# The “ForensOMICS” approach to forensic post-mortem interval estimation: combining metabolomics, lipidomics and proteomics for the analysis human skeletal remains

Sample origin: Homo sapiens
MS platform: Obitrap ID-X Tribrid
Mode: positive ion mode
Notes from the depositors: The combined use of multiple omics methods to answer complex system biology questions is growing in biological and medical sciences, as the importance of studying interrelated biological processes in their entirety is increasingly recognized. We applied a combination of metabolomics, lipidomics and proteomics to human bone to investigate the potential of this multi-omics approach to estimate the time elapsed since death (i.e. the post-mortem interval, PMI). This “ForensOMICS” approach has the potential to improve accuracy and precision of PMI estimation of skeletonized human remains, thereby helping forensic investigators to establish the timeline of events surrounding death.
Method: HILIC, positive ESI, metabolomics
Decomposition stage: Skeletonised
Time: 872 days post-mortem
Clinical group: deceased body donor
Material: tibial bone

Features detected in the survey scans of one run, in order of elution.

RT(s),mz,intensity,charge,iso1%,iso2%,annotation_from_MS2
130,312.2242,7.4e5,-,-,-,
130,317.2100,6.2e5,1,19,-,
131,295.2258,1.0e7,1,20,-,C18H31O3+
131,592.4175,9.2e6,3,99,-,
131,879.6093,8.9e6,2,85,-,
131,821.5680,7.9e6,2,79,-,
131,607.0932,7.4e6,3,99,-,
131,843.5805,6.4e6,2,85,-,
131,901.6224,5.6e6,2,101,-,
131,568.3984,5.4e6,3,98,-,
131,293.2102,4.2e6,-,-,-,C18H29O3+
131,326.2315,4.0e6,1,15,-,
131,865.5941,3.3e6,2,90,-,
131,195.1373,2.8e6,-,-,-,C12H19O2+
131,213.1478,2.5e6,1,13,-,C12H21O3+
131,236.1637,1.8e6,1,20,-,C14H22NO2+
131,319.2257,1.8e6,1,25,-,
131,275.1997,1.6e6,1,24,-,C18H27O2+
131,208.1325,1.5e6,-,-,-,C12H18NO2+
131,335.2207,1.4e6,1,18,-,C20H31O4+
131,290.2105,1.3e6,-,-,-,
131,327.2155,1.2e6,1,24,-,
131,301.2152,1.2e6,-,-,-,
131,300.2159,1.1e6,-,-,-,
131,337.2363,1.0e6,-,-,-,
131,345.2264,1.0e6,1,19,-,
131,356.2429,9.8e5,-,-,-,
131,867.0985,8.1e5,-,-,-,
131,211.1321,7.5e5,-,-,-,
131,285.2050,7.5e5,-,-,-,
131,188.1274,7.3e5,-,-,-,
131,288.1948,7.2e5,-,-,-,
131,340.2111,6.9e5,1,22,-,
131,284.2211,6.4e5,-,-,-,
131,361.2373,6.1e5,-,-,-,
131,372.2740,5.9e5,-,-,-,
131,255.1581,5.8e5,-,-,-,
131,342.2268,5.7e5,-,-,-,
131,202.1431,5.6e5,-,-,-,
131,348.2737,1.8e7,1,19,3,
